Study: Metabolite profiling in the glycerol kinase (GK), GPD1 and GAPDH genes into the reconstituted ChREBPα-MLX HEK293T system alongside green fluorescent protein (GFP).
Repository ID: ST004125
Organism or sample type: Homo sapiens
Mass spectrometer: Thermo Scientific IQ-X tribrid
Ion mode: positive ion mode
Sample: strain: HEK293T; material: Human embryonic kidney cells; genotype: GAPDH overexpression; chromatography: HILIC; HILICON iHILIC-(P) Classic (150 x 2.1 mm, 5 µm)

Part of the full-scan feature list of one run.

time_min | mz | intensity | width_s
10.31 | 90.055 | 7.2e5 | 8
10.33 | 116.071 | 5.5e6 | 11
10.33 | 212.095 | 5.4e6 | 39
10.33 | 114.066 | 4.1e6 | 20
10.33 | 132.077 | 3.1e6 | 6
10.33 | 118.086 | 2.9e6 | 30
10.33 | 104.071 | 2.2e6 | 41
10.33 | 123.055 | 1.5e6 | 50
10.33 | 147.077 | 1.4e6 | 14
10.33 | 171.113 | 1.4e6 | 17
10.33 | 171.149 | 1.4e6 | 58
10.33 | 130.050 | 6.9e5 | 9
10.49 | 250.038 | 6.6e6 | 13
10.49 | 483.993 | 1.3e6 | 9
10.70 | 175.144 | 1.8e6 | 11
10.75 | 164.128 | 1.0e6 | 14
10.78 | 132.077 | 3.7e6 | 6
10.83 | 206.152 | 5.5e6 | 10
10.94 | 132.077 | 2.9e6 | 6
10.94 | 523.999 | 1.6e6 | 10
11.07 | 98.071 | 1.6e6 | 6
11.07 | 124.087 | 7.8e5 | 6
11.10 | 203.151 | 2.2e7 | 13
11.10 | 104.071 | 9.8e5 | 11
11.37 | 189.160 | 7.2e6 | 11
11.37 | 298.188 | 1.2e6 | 13
11.45 | 98.071 | 1.9e6 | 7
11.56 | 133.097 | 2.3e6 | 9
11.56 | 116.071 | 2.2e6 | 17
11.58 | 104.071 | 8.1e5 | 14
11.61 | 322.077 | 1.0e7 | 8
11.61 | 228.100 | 6.3e6 | 11
11.61 | 360.033 | 4.7e6 | 8
11.61 | 344.059 | 1.4e6 | 8
11.61 | 304.067 | 9.8e5 | 8
11.61 | 185.129 | 9.6e5 | 14
11.63 | 369.250 | 3.9e6 | 9
11.66 | 98.071 | 2.9e6 | 6
11.66 | 124.087 | 1.4e6 | 11
11.71 | 357.250 | 1.2e6 | 14
